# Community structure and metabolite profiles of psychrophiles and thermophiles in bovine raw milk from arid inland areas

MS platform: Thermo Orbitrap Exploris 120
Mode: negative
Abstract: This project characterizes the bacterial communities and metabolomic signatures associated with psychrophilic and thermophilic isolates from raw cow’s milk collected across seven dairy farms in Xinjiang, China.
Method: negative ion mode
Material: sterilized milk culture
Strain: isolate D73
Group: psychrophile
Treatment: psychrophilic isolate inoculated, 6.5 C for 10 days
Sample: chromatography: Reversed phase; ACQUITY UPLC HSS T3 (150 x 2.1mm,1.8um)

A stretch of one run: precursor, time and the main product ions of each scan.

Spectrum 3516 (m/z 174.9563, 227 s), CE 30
- 44.998:227
- 112.049:49
- 118.967:95
- 130.059:61
- 146.961:999
- 174.956:84

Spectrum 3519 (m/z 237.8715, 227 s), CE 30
- 51.257:303
- 56.530:306
- 79.481:299
- 115.405:310
- 119.024:290
- 237.872:999

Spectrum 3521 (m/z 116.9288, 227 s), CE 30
- 73.030:14
- 99.926:22
- 116.929:999

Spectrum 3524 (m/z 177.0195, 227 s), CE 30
- 68.902:228
- 135.098:214
- 177.019:999

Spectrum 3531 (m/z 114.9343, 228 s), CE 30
- 59.014:38
- 71.014:37
- 71.050:38
- 92.924:12
- 97.931:29
- 102.989:30
- 114.934:999

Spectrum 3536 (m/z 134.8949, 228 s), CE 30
- 47.034:7
- 92.050:6
- 92.868:6
- 134.895:999

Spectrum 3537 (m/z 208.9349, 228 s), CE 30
- 60.531:806
- 65.966:783
- 68.852:974
- 77.853:812
- 108.841:821
- 141.365:834
- 155.884:999
- 194.699:772

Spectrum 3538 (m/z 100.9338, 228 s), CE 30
- 45.041:131
- 57.035:262
- 59.014:402
- 73.030:910
- 100.934:999

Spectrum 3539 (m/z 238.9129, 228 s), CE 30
- 194.907:999
- 224.862:702

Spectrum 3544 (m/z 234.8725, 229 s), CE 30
- 51.241:350
- 56.788:412
- 62.270:354
- 64.321:422
- 75.695:374
- 121.216:374
- 131.155:491
- 161.485:414
- 198.734:359
- 234.873:999

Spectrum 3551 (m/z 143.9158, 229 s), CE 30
- 99.926:999
- 143.916:303

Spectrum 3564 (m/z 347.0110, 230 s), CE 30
- 183.026:933
- 206.861:999

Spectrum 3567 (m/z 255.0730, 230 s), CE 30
- 69.733:999

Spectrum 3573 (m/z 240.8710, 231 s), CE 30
- 51.076:179
- 62.909:199
- 169.171:182
- 213.195:186
- 240.871:999

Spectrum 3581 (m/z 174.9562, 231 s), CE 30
- 44.998:207
- 112.049:52
- 118.967:83
- 130.059:55
- 146.961:999
- 174.956:84

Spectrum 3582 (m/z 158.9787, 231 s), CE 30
- 53.437:150
- 65.607:151
- 93.206:125
- 114.989:270
- 130.984:999
- 137.445:128

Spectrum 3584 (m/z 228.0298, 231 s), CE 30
- 70.706:469
- 95.510:445
- 135.085:485
- 166.019:999

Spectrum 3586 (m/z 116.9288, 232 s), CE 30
- 73.030:11
- 99.926:21
- 116.929:999

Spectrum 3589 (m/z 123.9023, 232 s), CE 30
- 44.982:170
- 69.029:180
- 123.902:999

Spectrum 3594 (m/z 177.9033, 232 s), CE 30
- 159.045:504
- 175.041:361
- 177.903:999

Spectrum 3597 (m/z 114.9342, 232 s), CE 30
- 84.976:87
- 102.989:72
- 105.100:62
- 110.007:69
- 114.934:999

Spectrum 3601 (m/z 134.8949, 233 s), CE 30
- 92.025:9
- 134.895:999

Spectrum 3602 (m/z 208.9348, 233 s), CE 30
- 49.530:887
- 50.901:931
- 68.612:791
- 110.734:999
- 115.218:927

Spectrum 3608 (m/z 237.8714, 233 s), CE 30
- 53.032:417
- 129.151:350
- 148.883:402
- 237.872:999

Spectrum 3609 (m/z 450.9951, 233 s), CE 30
- 92.917:402
- 189.005:468
- 334.236:414
- 450.997:999

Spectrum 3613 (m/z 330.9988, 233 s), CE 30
- 56.203:971
- 86.229:797
- 108.016:937
- 119.692:801
- 149.652:769
- 186.006:900
- 227.622:999
- 243.697:812

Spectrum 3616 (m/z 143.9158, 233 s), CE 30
- 99.926:999
- 143.916:289

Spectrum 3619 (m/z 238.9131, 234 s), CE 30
- 116.929:999
- 120.147:742
- 194.907:912

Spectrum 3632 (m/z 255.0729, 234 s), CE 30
- 51.356:959
- 55.753:927
- 62.776:900
- 78.276:924
- 97.325:955
- 108.767:999

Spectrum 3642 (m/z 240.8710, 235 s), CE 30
- 52.159:174
- 65.996:181
- 69.753:220
- 74.522:212
- 93.691:175
- 101.690:215
- 104.246:189
- 120.805:181
- 200.188:186
- 210.638:184
- 235.476:195
- 240.870:999

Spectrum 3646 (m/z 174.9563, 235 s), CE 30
- 44.998:210
- 112.049:61
- 118.966:84
- 130.059:61
- 146.961:999
- 174.957:77

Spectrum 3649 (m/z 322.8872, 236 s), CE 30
- 56.023:752
- 74.656:649
- 82.255:719
- 88.375:774
- 106.646:651
- 116.639:733
- 160.712:772
- 174.957:999
- 305.183:739

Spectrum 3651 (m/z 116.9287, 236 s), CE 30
- 73.030:12
- 99.926:19
- 116.929:999

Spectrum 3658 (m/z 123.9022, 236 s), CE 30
- 85.109:81
- 94.031:158
- 123.902:999

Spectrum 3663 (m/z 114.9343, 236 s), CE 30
- 62.960:57
- 66.015:58
- 114.934:999

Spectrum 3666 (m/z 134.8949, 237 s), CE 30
- 92.026:7
- 134.895:999

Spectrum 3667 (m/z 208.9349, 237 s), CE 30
- 47.521:893
- 49.505:903
- 65.379:968
- 66.141:999
- 102.517:873
- 181.478:952
- 189.367:882

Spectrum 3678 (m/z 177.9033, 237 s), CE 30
- 50.977:284
- 167.029:321
- 168.893:274
- 177.904:999

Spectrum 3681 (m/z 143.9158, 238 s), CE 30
- 99.926:999
- 143.916:275

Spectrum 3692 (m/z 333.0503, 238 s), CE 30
- 57.945:233
- 115.280:211
- 154.948:999

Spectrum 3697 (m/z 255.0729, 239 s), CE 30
- 52.201:703
- 53.089:839
- 55.300:999
- 66.577:856
- 109.464:750
- 155.543:729
- 179.437:687
- 224.179:822
- 241.182:761

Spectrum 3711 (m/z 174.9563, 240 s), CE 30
- 44.998:182
- 112.049:55
- 118.966:80
- 130.059:73
- 146.961:999
- 174.956:81

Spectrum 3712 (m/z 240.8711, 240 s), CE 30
- 53.403:318
- 53.429:274
- 57.848:307
- 64.844:264
- 78.605:281
- 80.052:254
- 240.872:999

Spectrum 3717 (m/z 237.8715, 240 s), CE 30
- 71.139:319
- 75.322:358
- 81.657:325
- 82.410:365
- 161.222:289
- 183.856:516
- 199.872:319
- 237.872:999

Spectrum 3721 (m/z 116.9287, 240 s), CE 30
- 73.030:12
- 99.926:18
- 116.929:999

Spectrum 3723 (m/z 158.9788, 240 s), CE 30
- 46.545:143
- 50.834:155
- 54.313:134
- 61.541:145
- 82.992:130
- 84.259:136
- 114.989:402
- 130.984:999

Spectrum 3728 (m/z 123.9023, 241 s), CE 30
- 89.047:77
- 94.030:174
- 103.016:88
- 123.903:999

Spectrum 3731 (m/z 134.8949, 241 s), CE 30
- 134.047:62
- 134.867:66
- 134.895:999
- 134.922:7
- 134.938:8
- 135.031:33
- 135.046:13

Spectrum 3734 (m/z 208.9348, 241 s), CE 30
- 59.218:692
- 61.207:808
- 78.102:999
- 78.685:775
- 102.272:834
- 155.355:877
- 164.414:879

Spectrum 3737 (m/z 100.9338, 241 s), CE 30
- 59.014:164
- 73.030:619
- 100.934:999

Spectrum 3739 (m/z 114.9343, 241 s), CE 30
- 80.207:52
- 114.934:999

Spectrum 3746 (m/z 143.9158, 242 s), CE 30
- 99.926:999
- 143.916:294

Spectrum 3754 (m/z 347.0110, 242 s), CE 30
- 54.529:838
- 65.701:857
- 102.898:818
- 105.456:814
- 127.423:908
- 169.752:860
- 179.828:999
- 213.825:905

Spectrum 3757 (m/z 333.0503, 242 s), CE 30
- 52.734:146
- 66.297:128
- 81.558:160
- 81.759:154
- 82.198:145
- 154.947:999
- 171.557:148
- 275.519:150
- 318.452:144

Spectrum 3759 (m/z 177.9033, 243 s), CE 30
- 79.782:314
- 177.904:999

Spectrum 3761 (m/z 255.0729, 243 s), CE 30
- 98.026:734
- 156.078:512
- 167.989:503
- 211.978:507
- 222.202:491
- 237.870:999

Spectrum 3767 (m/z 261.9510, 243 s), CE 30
- 79.958:240
- 143.902:347
- 145.897:496
- 170.093:184
- 173.218:203
- 179.999:539
- 181.001:310
- 181.994:999
- 200.058:198
- 200.763:230

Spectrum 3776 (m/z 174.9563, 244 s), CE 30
- 44.998:214
- 112.049:61
- 118.966:85
- 130.059:67
- 146.961:999
- 174.956:92

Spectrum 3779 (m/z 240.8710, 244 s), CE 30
- 67.366:252
- 126.267:322
- 205.451:261
- 240.872:999

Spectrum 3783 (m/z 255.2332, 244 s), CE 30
- 52.373:190
- 54.619:210
- 60.543:185
- 125.514:187
- 150.660:222
- 159.940:218
- 191.361:209
- 201.823:184
- 255.232:999

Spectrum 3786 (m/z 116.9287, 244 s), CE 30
- 73.030:12
- 99.926:20
- 116.929:999

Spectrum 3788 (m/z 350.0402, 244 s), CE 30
- 61.102:499
- 116.929:999
- 177.799:428

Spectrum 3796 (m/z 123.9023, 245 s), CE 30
- 94.030:90
- 94.981:17
- 95.014:18
- 96.046:27
- 123.902:999

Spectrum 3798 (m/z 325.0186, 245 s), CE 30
- 111.628:926
- 167.723:958
- 184.323:939
- 322.565:999

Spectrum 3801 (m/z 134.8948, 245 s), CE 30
- 92.026:5
- 93.035:6
- 134.895:999

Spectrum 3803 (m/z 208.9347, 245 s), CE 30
- 54.077:840
- 64.036:999
- 153.944:863
- 183.055:835

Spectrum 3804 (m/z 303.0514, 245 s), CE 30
- 63.206:235
- 89.779:206
- 91.572:251
- 100.684:248
- 125.025:999

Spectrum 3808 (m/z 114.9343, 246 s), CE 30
- 47.501:53
- 47.533:60
- 114.934:999

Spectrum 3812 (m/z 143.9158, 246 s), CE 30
- 43.566:44
- 58.441:41
- 82.545:44
- 99.926:999
- 143.916:248

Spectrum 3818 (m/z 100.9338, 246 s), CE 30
- 50.992:82
- 57.035:202
- 59.014:139
- 73.030:576
- 100.934:999

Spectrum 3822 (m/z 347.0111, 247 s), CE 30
- 71.437:585
- 84.973:605
- 91.420:579
- 152.759:588
- 329.003:541
- 347.010:999

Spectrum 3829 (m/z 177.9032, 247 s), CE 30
- 40.713:217
- 64.414:222
- 86.958:222
- 88.723:276
- 94.819:250
- 112.534:220
- 177.904:999

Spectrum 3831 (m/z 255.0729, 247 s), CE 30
- 98.025:609
- 237.872:999

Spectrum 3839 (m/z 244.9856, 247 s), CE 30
- 64.681:626
- 65.033:662
- 69.270:657
- 145.346:690
- 147.716:684
- 173.084:717
- 180.989:999
- 231.308:698

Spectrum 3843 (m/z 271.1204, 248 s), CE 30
- 97.985:243
- 114.935:657
- 122.062:999
- 122.072:349
- 271.121:757

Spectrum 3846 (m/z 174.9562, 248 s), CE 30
- 44.998:214
- 112.049:48
- 118.967:75
- 130.059:72
- 146.962:999
- 174.956:77

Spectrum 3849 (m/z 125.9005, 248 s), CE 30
- 40.835:119
- 55.370:88
- 55.999:90
- 81.035:137
- 125.900:999

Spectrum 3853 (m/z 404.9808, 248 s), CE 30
- 56.961:999
- 58.071:867
- 89.985:905
- 115.070:917
- 130.841:951
- 133.123:904
- 136.084:871
- 140.009:895
- 150.092:892
- 184.908:920
- 212.900:873
- 228.799:890
- 256.100:878
- 362.258:896

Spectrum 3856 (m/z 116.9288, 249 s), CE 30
- 73.030:10
- 99.926:18
- 116.929:999

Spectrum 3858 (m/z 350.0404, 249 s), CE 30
- 56.774:608
- 61.989:678
- 116.929:999

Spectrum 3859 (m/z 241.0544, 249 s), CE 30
- 93.034:165
- 206.885:177
- 241.054:999

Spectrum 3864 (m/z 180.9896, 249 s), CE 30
- 50.465:564
- 50.778:631
- 71.397:539
- 74.356:588
- 174.230:539
- 180.990:999

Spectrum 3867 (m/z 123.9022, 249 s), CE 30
- 43.627:81
- 44.410:72
- 54.643:66
- 96.614:71
- 123.902:999

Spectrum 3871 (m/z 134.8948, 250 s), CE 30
- 99.926:6
- 134.895:999

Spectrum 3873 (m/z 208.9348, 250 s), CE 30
- 55.462:999
- 63.165:891
- 71.931:857
- 84.529:851
- 105.579:891
- 193.967:882

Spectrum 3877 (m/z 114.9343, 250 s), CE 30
- 41.369:55
- 44.639:56
- 48.950:56
- 54.135:52
- 68.258:65
- 114.934:999

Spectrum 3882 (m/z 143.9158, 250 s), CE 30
- 45.948:54
- 47.006:51
- 99.926:999
- 143.916:290

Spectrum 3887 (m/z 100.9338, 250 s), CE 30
- 57.035:86
- 59.014:140
- 73.030:350
- 100.934:999

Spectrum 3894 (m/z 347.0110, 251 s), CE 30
- 57.963:504
- 106.949:566
- 111.838:494
- 347.008:999

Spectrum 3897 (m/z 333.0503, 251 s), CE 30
- 69.754:74
- 72.604:84
- 73.058:77
- 86.410:78
- 126.311:73
- 154.947:999
- 287.044:148

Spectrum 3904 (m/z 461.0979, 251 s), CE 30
- 75.040:999
- 306.153:944
